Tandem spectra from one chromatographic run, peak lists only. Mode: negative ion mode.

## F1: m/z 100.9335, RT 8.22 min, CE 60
MZ: 83.9309; 100.9337
abundance: 1921; 10000

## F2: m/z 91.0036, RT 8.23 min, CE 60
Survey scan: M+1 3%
MZ: 60.0651; 60.1313; 71.7339; 76.8014; 81.2389
abundance: 9151; 6937; 10000; 8497; 9025

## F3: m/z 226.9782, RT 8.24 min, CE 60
MZ: 62.9642; 68.9958; 70.9989; 78.9591; 86.9938; 102.9889; 112.9857; 114.9889; 130.9837; 136.9323; 158.9786; 164.9271; 180.9219
abundance: 280; 10000; 363; 8364; 702; 1920; 3635; 290; 2441; 3083; 1270; 1796; 1232

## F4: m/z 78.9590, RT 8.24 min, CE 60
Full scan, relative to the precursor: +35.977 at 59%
MZ: 62.9642; 78.9591
abundance: 101; 10000

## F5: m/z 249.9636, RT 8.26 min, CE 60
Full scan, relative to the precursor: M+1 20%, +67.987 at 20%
MZ: 58.9913; 60.9872; 61.9883; 65.9618; 68.9958; 69.9991; 71.0404; 72.9630; 78.9590; 112.9857; 113.9890; 154.9738; 155.9772
abundance: 692; 2079; 544; 318; 10000; 2988; 288; 269; 541; 5488; 5112; 2291; 2925

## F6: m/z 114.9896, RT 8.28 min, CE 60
MZ: 68.9958; 69.9991; 97.9314; 99.9259; 114.9899
abundance: 10000; 355; 3594; 385; 300

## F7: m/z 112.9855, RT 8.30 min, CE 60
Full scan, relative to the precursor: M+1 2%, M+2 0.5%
MZ: 68.9958; 112.9856
abundance: 10000; 276

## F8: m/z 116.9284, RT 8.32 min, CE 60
MZ: 99.9259; 116.9286
abundance: 9375; 10000

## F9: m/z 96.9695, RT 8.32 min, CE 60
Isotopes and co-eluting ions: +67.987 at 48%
MZ: 78.9591; 96.9696
abundance: 10000; 840

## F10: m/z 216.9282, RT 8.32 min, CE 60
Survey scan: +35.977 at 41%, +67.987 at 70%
MZ: 78.9591; 96.9697; 99.9257; 116.9290
abundance: 10000; 4739; 377; 218

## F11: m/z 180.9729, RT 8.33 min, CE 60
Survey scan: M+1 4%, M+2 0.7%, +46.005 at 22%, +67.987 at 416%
MZ: 68.9958; 78.9592; 86.9864; 112.9857
abundance: 10000; 368; 2040; 4441

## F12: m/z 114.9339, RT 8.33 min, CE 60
MZ: 68.9958; 69.9991; 97.9314; 99.9257; 114.9342
abundance: 10000; 358; 3496; 318; 4026

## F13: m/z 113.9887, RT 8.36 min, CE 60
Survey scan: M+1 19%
MZ: 68.9958; 69.9991; 113.9890
abundance: 10000; 9160; 401

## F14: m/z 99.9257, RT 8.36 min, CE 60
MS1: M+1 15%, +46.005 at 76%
MZ: 51.9656; 52.2919; 54.4366; 65.6686; 71.1489; 91.4593; 99.9259
abundance: 236; 241; 246; 246; 290; 670; 10000

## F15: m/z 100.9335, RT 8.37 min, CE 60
MZ: 83.9310; 100.9337
abundance: 1766; 10000

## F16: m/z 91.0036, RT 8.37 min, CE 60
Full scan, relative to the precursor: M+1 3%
MZ: 50.2315; 50.9351; 51.8716; 55.1953; 59.9172; 70.7266
abundance: 8034; 8337; 9540; 8832; 9663; 10000

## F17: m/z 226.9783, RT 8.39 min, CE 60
MZ: 62.9640; 68.9958; 70.9988; 78.9591; 86.9938; 102.9889; 112.9857; 114.9887; 130.9837; 136.9322; 158.9791; 164.9271; 180.9220; 181.0724
abundance: 526; 10000; 471; 8721; 938; 1980; 3672; 329; 3132; 2971; 1144; 1976; 1694; 235

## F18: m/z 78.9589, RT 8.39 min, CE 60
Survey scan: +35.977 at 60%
MZ: 62.9642; 78.9591
abundance: 80; 10000

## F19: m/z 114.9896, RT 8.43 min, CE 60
MZ: 68.9958; 69.9991; 97.9314; 99.9260; 114.9900
abundance: 10000; 301; 3149; 449; 217

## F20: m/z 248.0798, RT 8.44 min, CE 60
MZ: 53.9691; 58.9914; 60.9872; 68.9958; 78.9591; 79.9575; 80.9651; 85.8781; 99.9259; 108.0218; 112.9857; 117.9287; 129.0767; 148.0541; 154.9738; 155.9886; 171.9839; 176.9939; 180.9224; 184.0019; 248.0800
abundance: 214; 319; 1573; 6143; 1327; 8213; 301; 264; 452; 490; 4358; 536; 248; 336; 1857; 517; 573; 585; 312; 10000; 5498

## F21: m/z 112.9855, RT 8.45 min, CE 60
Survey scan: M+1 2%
MZ: 68.9958; 112.9857
abundance: 10000; 222

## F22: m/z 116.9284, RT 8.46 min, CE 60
MZ: 99.9259; 116.9286
abundance: 8623; 10000

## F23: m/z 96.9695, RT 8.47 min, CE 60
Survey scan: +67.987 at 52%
MZ: 78.9591; 96.9696
abundance: 10000; 845

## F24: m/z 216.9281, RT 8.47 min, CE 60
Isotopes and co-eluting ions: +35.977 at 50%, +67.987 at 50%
MZ: 78.9591; 96.9697; 116.9286; 198.9196; 199.8513
abundance: 10000; 4585; 354; 260; 242

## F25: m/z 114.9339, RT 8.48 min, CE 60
MZ: 68.9958; 69.9991; 97.9314; 99.9259; 114.9341
abundance: 10000; 304; 3569; 249; 4070

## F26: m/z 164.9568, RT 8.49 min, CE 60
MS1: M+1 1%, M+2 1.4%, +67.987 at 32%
MZ: 78.9591; 96.9697
abundance: 10000; 5195

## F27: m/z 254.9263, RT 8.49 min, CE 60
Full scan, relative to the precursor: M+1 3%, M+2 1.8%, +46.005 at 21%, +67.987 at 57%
MZ: 78.9591; 112.9855; 186.9392
abundance: 10000; 274; 3000

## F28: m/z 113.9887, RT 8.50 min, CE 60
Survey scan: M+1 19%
MZ: 68.9958; 69.9991; 113.9890
abundance: 10000; 9805; 530

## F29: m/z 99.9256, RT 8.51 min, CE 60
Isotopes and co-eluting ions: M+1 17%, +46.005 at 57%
MZ: 66.3311; 67.4526; 68.4249; 73.5399; 73.6415; 91.4594; 91.4640; 96.1628; 99.9259
abundance: 226; 301; 262; 240; 234; 531; 327; 270; 10000

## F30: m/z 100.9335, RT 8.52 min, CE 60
MZ: 73.0297; 83.9309; 100.9337
abundance: 55; 1864; 10000

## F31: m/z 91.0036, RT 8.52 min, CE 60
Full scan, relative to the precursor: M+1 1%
MZ: 51.8715; 63.4908; 64.1517; 67.1290
abundance: 7120; 8430; 10000; 8138

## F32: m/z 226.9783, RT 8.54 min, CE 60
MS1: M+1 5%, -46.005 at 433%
MZ: 62.9642; 68.9958; 70.9989; 78.9591; 86.9939; 102.9887; 112.9857; 114.9892; 130.9835; 136.9323; 158.9787; 164.9273; 180.9224; 183.0123
abundance: 402; 10000; 397; 8594; 916; 2052; 3665; 323; 2299; 3154; 1255; 1340; 1511; 203

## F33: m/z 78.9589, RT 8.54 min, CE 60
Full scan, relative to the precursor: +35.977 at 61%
MZ: 62.9641; 78.9591
abundance: 76; 10000

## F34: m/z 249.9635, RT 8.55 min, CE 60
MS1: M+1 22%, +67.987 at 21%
MZ: 58.9915; 60.9872; 61.9882; 66.9818; 68.9958; 69.9991; 78.9591; 112.9856; 113.9890; 131.8947; 154.9741; 155.9770
abundance: 819; 2820; 407; 250; 10000; 2632; 459; 4268; 4128; 307; 2162; 1744

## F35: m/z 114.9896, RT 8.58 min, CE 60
MZ: 68.9958; 69.9992; 97.9314; 99.9258; 114.9901
abundance: 10000; 344; 3281; 446; 200

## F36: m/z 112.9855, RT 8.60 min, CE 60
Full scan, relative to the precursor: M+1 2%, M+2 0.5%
MZ: 68.9958; 112.9857
abundance: 10000; 222

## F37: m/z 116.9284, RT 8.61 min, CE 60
MZ: 99.9259; 116.9286
abundance: 8926; 10000

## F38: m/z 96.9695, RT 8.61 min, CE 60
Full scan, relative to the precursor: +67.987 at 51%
MZ: 78.9591; 96.9697
abundance: 10000; 897

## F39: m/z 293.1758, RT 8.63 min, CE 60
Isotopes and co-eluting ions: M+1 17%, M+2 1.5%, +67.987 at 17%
MZ: 68.9958; 71.0138; 148.0531; 164.0843; 177.0923; 192.1157; 204.1155; 205.1236; 220.1471; 221.1549; 236.1056
abundance: 493; 499; 3218; 349; 1544; 783; 309; 2808; 6313; 10000; 4951

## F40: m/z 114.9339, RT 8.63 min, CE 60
MZ: 68.9958; 69.9993; 97.9314; 99.9258; 114.9342
abundance: 10000; 304; 3271; 346; 3601

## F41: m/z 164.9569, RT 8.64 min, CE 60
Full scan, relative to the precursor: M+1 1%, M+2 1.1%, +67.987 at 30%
MZ: 78.9591; 96.9697
abundance: 10000; 5015

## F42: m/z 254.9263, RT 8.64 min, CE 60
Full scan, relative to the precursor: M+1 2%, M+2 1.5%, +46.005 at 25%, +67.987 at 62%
MZ: 78.9591; 79.9575; 112.9859; 133.0658; 186.9392; 197.0280
abundance: 10000; 211; 224; 214; 3174; 1273

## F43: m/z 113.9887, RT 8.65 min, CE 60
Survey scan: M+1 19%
MZ: 68.9958; 69.9992; 113.9891
abundance: 10000; 9453; 461

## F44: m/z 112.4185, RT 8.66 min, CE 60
MZ: 68.9958
abundance: 10000

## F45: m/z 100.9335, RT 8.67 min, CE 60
MZ: 83.9309; 98.9321; 100.9337
abundance: 1841; 52; 10000

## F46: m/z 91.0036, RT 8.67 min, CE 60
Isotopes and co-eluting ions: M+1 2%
MZ: 50.0882; 52.6432
abundance: 9388; 10000

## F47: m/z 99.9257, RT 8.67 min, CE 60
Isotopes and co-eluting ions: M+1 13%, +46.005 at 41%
MZ: 70.0734; 83.7127; 99.9259
abundance: 200; 253; 10000

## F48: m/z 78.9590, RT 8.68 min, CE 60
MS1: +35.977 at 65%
MZ: 62.9642; 78.9591
abundance: 77; 10000

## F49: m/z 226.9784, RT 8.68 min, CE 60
MZ: 62.9641; 68.9958; 70.9988; 78.9591; 86.9936; 102.9889; 112.9857; 114.9893; 130.9839; 136.9323; 158.9787; 164.9273; 180.9221
abundance: 436; 10000; 459; 8999; 824; 2354; 3469; 316; 3030; 3105; 1307; 1652; 1271

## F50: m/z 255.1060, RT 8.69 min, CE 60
MZ: 78.9591; 79.9575; 112.9857; 133.0658; 184.0022; 186.9391; 197.0280; 198.0356; 255.1068
abundance: 10000; 620; 235; 707; 208; 3035; 4412; 765; 2327

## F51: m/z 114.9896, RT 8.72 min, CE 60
MZ: 68.9958; 69.9991; 97.9314; 99.9259; 114.9901
abundance: 10000; 345; 3264; 317; 292

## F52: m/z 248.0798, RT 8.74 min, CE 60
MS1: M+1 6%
MZ: 60.9870; 68.9958; 78.9590; 79.9575; 99.9262; 108.0218; 112.9857; 117.9292; 136.9329; 148.0532; 152.0221; 154.9740; 155.9893; 171.9839; 176.9941; 184.0019; 191.0098; 199.8161; 223.0771; 248.0803
abundance: 898; 4927; 880; 7578; 210; 632; 3611; 201; 241; 392; 204; 1334; 614; 399; 1089; 10000; 519; 203; 562; 5479

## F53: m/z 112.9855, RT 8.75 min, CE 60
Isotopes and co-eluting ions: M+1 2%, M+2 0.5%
MZ: 68.9958; 112.9856
abundance: 10000; 223

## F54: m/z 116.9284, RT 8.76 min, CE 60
MZ: 99.9259; 116.9286
abundance: 8887; 10000

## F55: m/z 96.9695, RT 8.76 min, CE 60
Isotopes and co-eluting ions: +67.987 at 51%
MZ: 78.9591; 96.9696
abundance: 10000; 900

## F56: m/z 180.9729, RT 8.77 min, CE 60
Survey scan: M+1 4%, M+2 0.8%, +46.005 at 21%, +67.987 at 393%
MZ: 68.9958; 78.9592; 86.9864; 112.9857
abundance: 10000; 241; 2306; 4731

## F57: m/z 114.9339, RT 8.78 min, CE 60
MZ: 68.9958; 69.9991; 97.9314; 99.9260; 114.9341
abundance: 10000; 266; 3145; 299; 3735

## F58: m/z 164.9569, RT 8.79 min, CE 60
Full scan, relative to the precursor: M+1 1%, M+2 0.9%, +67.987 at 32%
MZ: 78.9591; 96.9697
abundance: 10000; 4966

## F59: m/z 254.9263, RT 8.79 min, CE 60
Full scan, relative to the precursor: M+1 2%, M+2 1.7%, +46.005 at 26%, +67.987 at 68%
MZ: 78.9591; 183.0127; 184.0022; 186.9392; 197.0280
abundance: 10000; 240; 255; 2939; 406

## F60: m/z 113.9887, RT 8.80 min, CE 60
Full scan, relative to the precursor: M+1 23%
MZ: 68.9958; 69.9992; 113.9890
abundance: 10000; 9707; 450

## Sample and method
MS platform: Thermo Q Exactive Orbitrap
Method: negative mode
Material: salicylic acid, abscisic acid, jasmonic acid, hydroxytyrosol mix
Run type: standard
Run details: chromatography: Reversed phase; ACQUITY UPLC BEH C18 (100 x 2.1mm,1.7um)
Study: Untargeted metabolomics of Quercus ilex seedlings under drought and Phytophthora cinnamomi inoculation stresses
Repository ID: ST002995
